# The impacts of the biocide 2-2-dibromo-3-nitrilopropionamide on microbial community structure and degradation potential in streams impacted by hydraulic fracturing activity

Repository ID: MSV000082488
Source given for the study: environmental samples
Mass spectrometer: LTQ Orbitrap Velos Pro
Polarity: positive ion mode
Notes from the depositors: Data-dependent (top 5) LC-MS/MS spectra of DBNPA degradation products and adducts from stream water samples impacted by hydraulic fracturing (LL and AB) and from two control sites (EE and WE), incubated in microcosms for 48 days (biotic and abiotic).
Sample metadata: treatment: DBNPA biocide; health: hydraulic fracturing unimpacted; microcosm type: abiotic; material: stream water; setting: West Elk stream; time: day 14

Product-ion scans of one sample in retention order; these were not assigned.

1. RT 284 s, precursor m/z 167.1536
(167.1545,999); (139.1232,149); (126.1279,74);
(122.0966,51); (119.9745,12); (124.1124,11);
(150.1278,11); (138.1152,10); (136.0056,7);
(152.1304,7)

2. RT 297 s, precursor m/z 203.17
(185.1651,999); (136.0057,586); (184.8630,144);
(119.9509,103); (117.9951,102); (190.8714,91);
(136.0623,74); (119.9957,71); (119.9747,70);
(172.8623,66); (50.9515,66); (95.9271,56);
(186.8813,49); (115.1231,45)

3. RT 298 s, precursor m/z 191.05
(172.8620,999); (144.9822,432); (129.9587,407);
(145.9900,293); (168.0082,212); (116.9873,207);
(136.0057,200); (168.9252,192); (178.0040,172);
(175.9883,129); (172.9774,97); (119.0030,88);
(178.9205,82); (174.1128,66)

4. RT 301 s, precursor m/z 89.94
(77.9987,999); (87.0040,883); (72.0807,512);
(82.9965,341); (68.9934,68); (70.9682,32);
(88.0056,26)

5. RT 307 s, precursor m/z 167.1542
(167.1550,999); (122.0970,112); (139.1236,100);
(126.1283,54); (150.1285,19); (124.1126,16);
(138.1155,7); (152.1316,5)

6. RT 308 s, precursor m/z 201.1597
(158.1176,999); (157.1337,397); (113.1073,333);
(184.1333,284); (183.1493,225); (115.1230,118);
(139.1231,62); (97.0760,49); (100.0756,33)

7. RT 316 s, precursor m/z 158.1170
(100.0756,999); (141.0910,776); (140.1069,376);
(114.0913,329); (114.1107,288); (72.0807,228);
(141.1385,178); (113.1072,172); (142.9902,85);
(87.0916,76); (86.0600,59); (88.0756,59);
(115.1229,54); (98.0964,51)

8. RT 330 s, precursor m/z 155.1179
(137.1076,999); (155.1182,175); (112.0759,104)

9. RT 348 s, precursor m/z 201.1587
(115.1229,999); (158.1175,673); (113.1073,441);
(184.1331,374); (183.1491,210); (157.1335,174);
(114.0913,62); (70.0650,52); (139.1230,37);
(97.0760,24); (140.1069,24)

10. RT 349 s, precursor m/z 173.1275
(87.0916,999); (155.1179,362); (70.0650,154);
(114.0913,42); (111.0916,37); (155.0704,30)

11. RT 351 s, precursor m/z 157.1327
(140.1069,999); (114.0913,369); (100.0756,186);
(113.1072,176); (141.0910,159); (114.1106,111);
(113.0597,80); (72.0807,33); (88.0755,21)

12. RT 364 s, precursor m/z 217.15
(157.1337,999); (155.0703,146); (70.0651,105);
(199.0966,69); (173.0809,62)

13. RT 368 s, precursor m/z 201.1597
(158.1176,999); (157.1336,672); (113.1073,365);
(115.1230,309); (184.1332,306); (183.1492,270);
(97.0760,95); (139.1230,85); (100.0756,37);
(114.0913,22)

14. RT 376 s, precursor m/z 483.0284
(402.7768,999); (384.7656,818); (401.7693,251);
(455.8126,225); (392.9072,223); (420.7871,148);
(464.7217,137); (419.7786,136); (454.7441,97);
(376.7556,82); (219.1950,81); (160.1525,77);
(446.4950,74); (464.8095,70)

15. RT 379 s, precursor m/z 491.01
(445.8273,999); (378.1148,191); (344.1459,190);
(473.1884,141); (392.9117,123); (263.0878,112);
(392.8934,89); (462.7818,86); (393.0289,82);
(402.7761,69); (444.7711,47); (360.1039,45);
(464.7770,36); (455.1776,34)

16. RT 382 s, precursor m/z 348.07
(136.0619,999); (249.8727,779); (267.8833,603);
(250.0050,321); (329.8392,116); (302.9241,35);
(285.8936,34)

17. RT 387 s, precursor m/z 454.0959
(435.3334,999); (436.3360,336); (374.0666,218);
(209.1649,135); (356.0583,93); (336.2280,92);
(276.0908,76); (420.0223,75); (436.0865,66);
(355.9662,65); (147.1613,54); (436.1266,54);
(302.7891,53); (368.8670,48)

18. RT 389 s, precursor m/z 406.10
(360.9018,999); (387.9492,316); (326.8695,146);
(307.9830,138); (369.9388,94); (361.0415,35);
(388.8247,32); (344.8795,31); (342.8923,26);
(307.9561,24)

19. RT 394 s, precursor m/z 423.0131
(404.8469,999); (171.0492,235); (324.8801,189);
(173.0471,110); (405.8389,39); (298.0324,27);
(138.1444,24); (301.0945,23); (404.2715,23);
(173.0592,22); (340.7151,22); (369.8395,22);
(376.1726,22); (282.0496,22)

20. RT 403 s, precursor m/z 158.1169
(100.0758,999); (141.0912,829); (140.1071,625);
(114.0914,376); (72.0808,136); (86.0602,106);
(88.0756,77); (116.0707,56); (99.0442,50);
(71.0492,39); (123.0804,37); (140.0706,25);
(97.1011,23); (122.0969,21)

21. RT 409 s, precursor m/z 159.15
(142.1227,999); (116.1071,721); (141.1387,327);
(98.0965,236); (72.0808,174); (141.1105,65);
(101.0789,63); (142.0943,61); (115.1233,54);
(114.0547,51); (100.0756,46); (70.0650,27);
(115.0865,24); (115.0942,22)

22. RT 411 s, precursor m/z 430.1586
(385.1034,999); (413.0775,163); (386.8366,111);
(320.9193,79); (368.0766,73); (404.8471,68);
(350.8770,41); (368.8859,35); (318.9224,29);
(342.0162,28); (422.8580,24)

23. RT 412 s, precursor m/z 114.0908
(72.0808,999); (96.0808,192); (97.0842,103);
(86.0965,82); (86.0600,61); (97.0649,46);
(70.0652,33)

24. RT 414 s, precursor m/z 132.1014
(89.0791,999); (88.0757,506); (115.0946,158);
(129.0110,67); (96.8918,66); (100.9353,65);
(78.0750,62); (63.9797,59); (57.0859,57);
(52.9181,54); (56.9587,52)

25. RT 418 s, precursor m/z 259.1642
(242.1391,999); (241.1549,185); (114.0915,160);
(128.0708,63); (240.9140,53); (241.0818,41);
(224.1284,39); (240.9220,31)

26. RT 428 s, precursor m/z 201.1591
(158.1178,999); (113.1074,702); (184.1333,621);
(157.1337,341); (183.1495,323); (174.0335,225);
(184.0720,175); (115.1230,116); (114.0915,100);
(139.1231,95); (192.0443,63); (165.0333,55);
(183.1122,46); (147.0217,33)

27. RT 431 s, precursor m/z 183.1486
(125.1075,999); (72.0808,316); (140.1310,270);
(112.0758,220); (139.1231,200); (183.1494,169);
(105.0336,163); (165.1387,42); (142.1228,29)

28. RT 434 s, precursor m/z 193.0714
(176.0457,999); (150.0665,351); (166.0613,159);
(165.0773,152); (133.0399,27); (150.0302,24)

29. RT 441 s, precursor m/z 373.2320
(355.2237,999); (337.2132,638); (373.2344,240);
(210.1496,72); (356.2272,71); (228.1602,49);
(227.1762,45); (245.1868,25)

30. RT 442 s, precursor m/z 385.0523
(368.0770,999); (367.0930,400); (350.0666,265);
(367.1875,254); (367.0657,127); (366.8949,98);
(366.0619,70); (367.8922,65); (151.9303,48);
(257.1493,47); (314.9566,42); (379.7119,40);
(258.8342,39); (166.0415,39)

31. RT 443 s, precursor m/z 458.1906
(413.1346,999); (440.8062,274); (440.0875,272);
(440.2754,221); (321.1990,76); (238.1730,69);
(412.9483,65); (192.9896,62); (178.8180,60);
(116.0807,58); (135.8967,54)

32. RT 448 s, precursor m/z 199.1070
(155.1181,999); (112.0758,742); (86.0601,572);
(157.0973,182); (181.0974,137); (114.0551,79);
(172.0381,55); (139.0868,49); (88.0757,29);
(111.0918,23); (190.0488,21); (180.1021,21)

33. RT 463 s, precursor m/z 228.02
(210.1684,999); (209.1651,236); (157.0973,54);
(113.1075,49); (100.1121,42); (184.1806,32);
(210.0773,26); (101.1153,22); (199.9850,20)

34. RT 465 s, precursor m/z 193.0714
(176.0456,999); (166.0613,500); (150.0664,274);
(165.0774,111); (133.0398,23); (150.0302,22)

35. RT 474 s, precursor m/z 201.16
(157.1337,999); (158.1177,935); (113.1074,527);
(184.1334,476); (183.1494,473); (184.0718,171);
(139.1232,143); (97.0760,95); (114.0915,79);
(115.1235,40); (100.0756,31); (174.0337,30);
(165.1383,25); (183.0762,22)

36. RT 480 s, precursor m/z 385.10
(368.0766,999); (367.0922,495); (366.8988,348);
(354.8291,184); (160.8546,176); (115.0735,172);
(157.8937,163); (150.0273,162); (247.0309,162);
(127.0533,155); (307.1877,148); (159.9338,147);
(343.8995,145); (304.0569,144)

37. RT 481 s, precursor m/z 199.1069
(155.1181,999); (112.0758,661); (86.0601,350);
(157.0974,226); (181.0974,183); (114.0551,49);
(139.1232,48); (138.0916,43); (181.1145,37);
(181.1339,35); (120.0809,32); (139.0867,31);
(122.0966,24); (172.0386,24)

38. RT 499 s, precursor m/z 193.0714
(176.0456,999); (166.0613,552); (150.0664,245);
(165.0773,98); (150.0302,20)

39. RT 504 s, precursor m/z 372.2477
(354.2395,999); (337.2128,905); (355.2233,861);
(372.2500,230); (336.2290,105); (245.1865,100);
(227.1759,82); (210.1494,60); (228.1599,40)

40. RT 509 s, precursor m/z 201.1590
(158.1178,999); (157.1338,952); (113.1074,543);
(184.1334,463); (183.1494,296); (139.1231,137);
(97.0761,96); (184.0719,89); (114.0915,63);
(100.0757,37); (140.1070,28); (165.1388,26)

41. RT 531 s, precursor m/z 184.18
(139.1232,999); (167.1545,331); (98.0965,302);
(96.0809,252); (126.1279,140); (140.1072,118);
(166.1228,33); (114.0915,27); (124.0759,25);
(184.1809,25); (126.0917,22); (156.1385,21)

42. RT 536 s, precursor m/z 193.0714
(176.0456,999); (166.0613,774); (150.0664,154);
(165.0774,56)

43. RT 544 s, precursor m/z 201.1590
(158.1178,999); (157.1338,880); (113.1075,502);
(184.1334,400); (183.1495,291); (139.1232,134);
(97.0761,111); (114.0915,69); (100.0757,34);
(183.0322,29); (140.1075,23); (165.1389,22)

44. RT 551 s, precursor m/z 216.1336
(129.0661,999); (199.1080,709); (172.1083,551);
(198.1127,445); (147.0766,174); (144.0658,95);
(180.1022,64); (155.0818,46); (128.0708,40);
(83.0491,38); (188.0709,26); (156.1023,25);
(126.0550,23); (181.0974,22)

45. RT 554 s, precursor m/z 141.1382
(124.1123,999); (112.0997,485); (96.0809,482);
(98.0966,439); (97.0762,127); (100.1122,93);
(111.0919,85); (70.0652,61); (113.0711,39);
(124.0759,37); (72.0809,28); (113.1075,27)

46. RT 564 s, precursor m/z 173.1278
(114.0914,999); (155.1180,602); (86.0839,585);
(87.0917,353); (156.1021,312); (112.0758,207);
(111.0918,203); (128.1070,110); (145.0428,82);
(155.0706,75); (85.0761,52); (129.1025,51);
(72.0808,45); (100.0759,41)

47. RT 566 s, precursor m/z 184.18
(139.1232,999); (167.1544,288); (98.0965,284);
(96.0808,233); (126.1278,143); (140.1071,119);
(166.1229,29); (126.0915,27); (114.0912,22);
(184.1806,22)

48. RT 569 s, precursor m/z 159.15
(142.1228,999); (116.1071,915); (141.1387,413);
(98.0965,345); (72.0808,201); (115.1230,113);
(141.1105,73); (142.0866,70); (141.1024,67);
(140.1072,45); (115.0949,42); (101.0792,39);
(100.0758,35); (142.0946,35)

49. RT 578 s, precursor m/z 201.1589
(158.1178,999); (157.1339,574); (113.1075,510);
(184.1335,430); (183.1495,271); (139.1232,119);
(114.0915,69); (174.0336,65); (97.0761,49);
(192.0442,25); (100.0757,24); (165.1390,24);
(140.1072,24); (165.0333,21)

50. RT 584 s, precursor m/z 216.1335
(129.0660,999); (199.1079,611); (172.1082,560);
(147.0766,163); (198.1127,102); (144.0658,77);
(181.0975,40); (198.1238,37); (155.0817,36);
(128.0707,36); (126.0550,24); (156.1021,23);
(83.0490,22)

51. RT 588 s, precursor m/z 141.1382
(112.0997,999); (124.1123,915); (98.0965,586);
(96.0809,494); (97.0761,251); (100.1122,195);
(111.0919,153); (70.0651,109); (113.1074,59);
(141.1389,53); (124.0759,48); (113.0711,47);
(72.0808,44); (86.0964,28)

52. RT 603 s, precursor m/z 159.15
(142.1228,999); (116.1072,934); (141.1388,327);
(98.0965,280); (72.0808,183); (115.1231,97);
(141.1105,62); (140.1073,61); (141.1025,49);
(114.0916,44); (115.0948,32); (100.0758,29);
(142.0947,24); (70.0651,21)

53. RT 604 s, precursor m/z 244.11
(199.0492,999); (217.0962,591); (226.1441,185);
(226.1075,52); (172.0377,33); (217.0473,30);
(135.8718,30); (141.9795,28); (121.8890,28);
(105.8640,27); (220.9021,27); (143.0357,26);
(126.0335,26); (227.1439,26)

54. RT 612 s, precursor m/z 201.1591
(158.1178,999); (157.1339,500); (113.1075,310);
(184.1334,265); (183.1494,235); (139.1232,205);
(174.0336,78); (192.0442,36); (100.0757,28);
(97.0761,24)

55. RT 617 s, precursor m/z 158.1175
(114.0914,999); (140.1070,599); (100.0757,354);
(141.0911,260); (106.9920,115); (141.1386,114);
(72.0807,73); (116.9764,55); (115.1229,42);
(98.0601,42); (87.0916,35); (88.0756,25);
(115.0752,24); (113.0593,24)

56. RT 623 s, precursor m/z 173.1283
(87.0916,999); (155.1180,455); (70.0651,192)

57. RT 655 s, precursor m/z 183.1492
(165.1386,999); (183.1492,839); (139.1230,511);
(111.0917,113); (105.0335,73); (138.0914,70);
(125.1073,43); (165.9323,32)

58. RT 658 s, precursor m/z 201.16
(158.1175,999); (157.1336,783); (113.1073,390);
(184.1331,335); (183.1492,292); (139.1230,114);
(115.1229,82); (97.0760,74); (100.0756,43);
(114.0913,40)

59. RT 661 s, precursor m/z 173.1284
(87.0916,999); (155.1179,402); (100.1120,310);
(70.0651,159); (128.1434,111); (111.0917,73);
(114.0914,49); (155.0703,46); (156.1020,32)

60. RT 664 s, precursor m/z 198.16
(181.0972,999); (180.1496,372); (155.1180,292);
(156.0768,267); (153.1022,66); (111.0916,40);
(154.1338,32); (155.0816,22); (171.1126,20)

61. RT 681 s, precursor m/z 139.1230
(111.0917,999); (124.0996,720); (139.1230,694);
(98.0964,655); (97.0760,545); (122.0965,458);
(96.0808,172); (121.0393,166); (67.9452,58);
(96.9126,55); (81.0175,53); (54.9631,51);
(108.1314,49); (52.0547,47)

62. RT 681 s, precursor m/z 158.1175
(140.1070,999); (114.0913,424); (100.0757,368);
(141.0910,363); (114.1107,136); (113.0597,105);
(113.1073,94); (72.0807,74); (88.0756,41);
(86.0600,34); (116.0706,23); (123.0803,21)

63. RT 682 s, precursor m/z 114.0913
(72.0807,999); (96.0807,234); (97.0841,164);
(86.0964,85); (86.0600,69); (97.0648,47);
(72.0219,22); (70.0654,21)

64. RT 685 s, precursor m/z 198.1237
(181.0972,999); (180.1495,201); (156.0768,193);
(155.1179,187); (198.1236,45); (153.1022,40);
(181.1338,40); (111.0916,39); (154.1339,33)

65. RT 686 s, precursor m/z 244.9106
(165.9922,999); (163.9944,959); (244.9106,174);
(85.0760,172); (227.8840,88)

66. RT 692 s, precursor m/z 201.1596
(158.1176,999); (113.1073,380); (184.1332,308);
(157.1336,300); (183.1492,238); (115.1230,170);
(139.1231,57); (97.0760,34); (100.0757,29);
(114.0914,25); (116.1071,21)

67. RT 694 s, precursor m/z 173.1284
(87.0917,999); (100.1121,809); (155.1180,624);
(128.1434,278); (155.0704,185); (114.0913,162);
(111.0917,152); (70.0651,123); (129.1024,83);
(86.0839,73); (156.1214,66); (156.1020,63);
(136.0058,51); (119.9744,50)

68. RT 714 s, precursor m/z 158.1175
(114.0913,999); (140.1070,535); (100.0757,160);
(141.0910,132); (113.1073,52); (113.0597,43);
(72.0807,32)

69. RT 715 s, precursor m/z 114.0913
(72.0807,999); (97.0841,157); (96.0807,135);
(86.0964,67); (86.0600,58); (97.0649,49);
(70.0651,44)

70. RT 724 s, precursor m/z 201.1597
(158.1176,999); (113.1073,410); (184.1332,335);
(157.1336,327); (183.1492,276); (115.1230,136);
(139.1231,61); (97.0760,39); (114.0914,32);
(100.0757,27); (140.1070,21)

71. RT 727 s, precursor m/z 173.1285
(87.0916,999); (155.1179,730); (100.1120,417);
(155.0703,303); (111.0916,267); (114.0914,256);
(128.1435,209); (70.0651,130); (141.1022,117);
(86.0838,94); (156.1017,94); (112.0757,90);
(119.9744,71); (111.0440,65)

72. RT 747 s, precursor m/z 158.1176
(140.1071,999); (114.0914,653); (100.0757,296);
(141.0911,282); (114.1107,109); (113.0598,85);
(113.1073,80); (72.0807,62); (88.0757,24)

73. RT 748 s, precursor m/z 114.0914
(72.0807,999); (97.0841,205); (96.0807,181);
(86.0963,87); (97.0648,75); (86.0599,65)

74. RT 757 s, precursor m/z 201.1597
(158.1176,999); (113.1073,420); (157.1336,379);
(184.1332,337); (183.1492,274); (115.1229,99);
(139.1230,77); (97.0760,43); (100.0756,34);
(114.0913,32); (116.1069,25); (140.1069,21)

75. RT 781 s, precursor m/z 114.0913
(72.0807,999); (97.0841,159); (96.0807,152);
(86.0600,62); (86.0964,61); (70.0651,43);
(97.0647,25)

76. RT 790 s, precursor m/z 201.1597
(158.1176,999); (113.1073,388); (184.1332,319);
(157.1336,319); (183.1492,226); (115.1229,70);
(139.1230,66); (97.0760,41); (100.0757,29);
(114.0914,21)

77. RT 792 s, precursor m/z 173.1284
(87.0916,999); (155.1179,804); (111.0917,563);
(155.0703,460); (114.0913,400); (100.1120,360);
(128.1435,345); (156.1019,206); (86.0837,201);
(129.1020,142); (70.0651,137); (130.9669,134);
(112.0755,128); (119.9745,119)

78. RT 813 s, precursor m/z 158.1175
(140.1070,999); (114.0914,617); (100.0757,340);
(141.0911,300); (114.1107,129); (113.1074,109);
(113.0598,93); (72.0808,76); (88.0756,34);
(116.0707,28); (86.0600,23); (98.0964,22);
(112.1122,20)

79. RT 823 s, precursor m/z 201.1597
(158.1176,999); (113.1074,418); (157.1336,401);
(184.1332,351); (183.1493,273); (139.1231,89);
(97.0760,38); (114.0913,35); (115.1230,34);
(100.0757,27)

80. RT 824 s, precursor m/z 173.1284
(87.0917,999); (155.1180,419); (70.0651,124);
(111.0917,71); (114.0915,60); (100.1120,34);
(155.0703,32); (156.1020,22); (86.0838,21)

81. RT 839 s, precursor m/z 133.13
(89.0790,999); (116.1070,972); (88.0757,507);
(115.0945,186); (116.0706,47); (107.9677,46);
(115.1229,46); (113.0397,43); (55.0246,37);
(100.0159,37)

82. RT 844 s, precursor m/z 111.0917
(102.8603,999); (75.0908,874); (87.0013,870);
(91.0906,860); (88.0875,734); (54.0301,733)

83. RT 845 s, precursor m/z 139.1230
(98.0964,999); (111.0917,971); (139.1231,855);
(122.0964,369); (96.0807,365); (97.0760,307);
(124.0995,264); (136.0053,97); (121.0395,81);
(79.0225,73); (80.9219,72); (65.0253,71);
(56.9626,69); (88.0150,65)

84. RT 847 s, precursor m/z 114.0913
(72.0807,999); (96.0807,178); (97.0841,157);
(86.0600,70); (86.0964,64); (97.0648,48);
(70.0651,41); (97.0779,20)

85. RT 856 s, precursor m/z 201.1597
(158.1176,999); (113.1074,393); (157.1337,384);
(184.1332,313); (183.1492,249); (139.1231,78);
(97.0760,40); (114.0914,26); (100.0756,26);
(116.1070,20)

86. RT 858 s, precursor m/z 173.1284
(87.0917,999); (155.1179,516); (155.0703,193);
(111.0918,177); (114.0913,165); (70.0651,145);
(100.1120,95); (128.1437,93); (86.0838,66);
(156.1021,61); (112.0755,49); (129.1023,45);
(111.0442,31); (128.1069,29)

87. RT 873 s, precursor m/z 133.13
(116.1070,999); (89.0790,828); (88.0756,407);
(115.0947,119); (116.0707,47); (83.0745,39);
(59.9314,37)

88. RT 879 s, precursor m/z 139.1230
(111.0917,999); (139.1230,870); (98.0964,677);
(122.0964,462); (124.0997,337); (96.0808,324);
(97.0760,313); (131.9592,83); (71.9773,76);
(95.0205,72); (112.8530,70); (119.8667,68);
(75.9331,67); (92.9547,66)

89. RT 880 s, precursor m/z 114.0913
(72.0808,999); (96.0808,167); (97.0842,142);
(86.0964,51); (86.0600,44); (70.0651,36);
(97.0650,34)

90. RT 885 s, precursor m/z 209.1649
(209.1649,999); (100.1120,972); (139.0866,970);
(127.0866,636); (110.0600,102); (192.1383,79);
(96.0808,58); (83.0855,57); (84.0807,34);
(82.0650,33); (98.0964,27); (122.0600,22)

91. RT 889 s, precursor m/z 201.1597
(158.1176,999); (113.1073,393); (157.1336,331);
(184.1332,324); (183.1492,241); (139.1230,73);
(97.0759,43); (100.0757,29); (114.0913,24);
(116.1070,23); (140.1072,21)
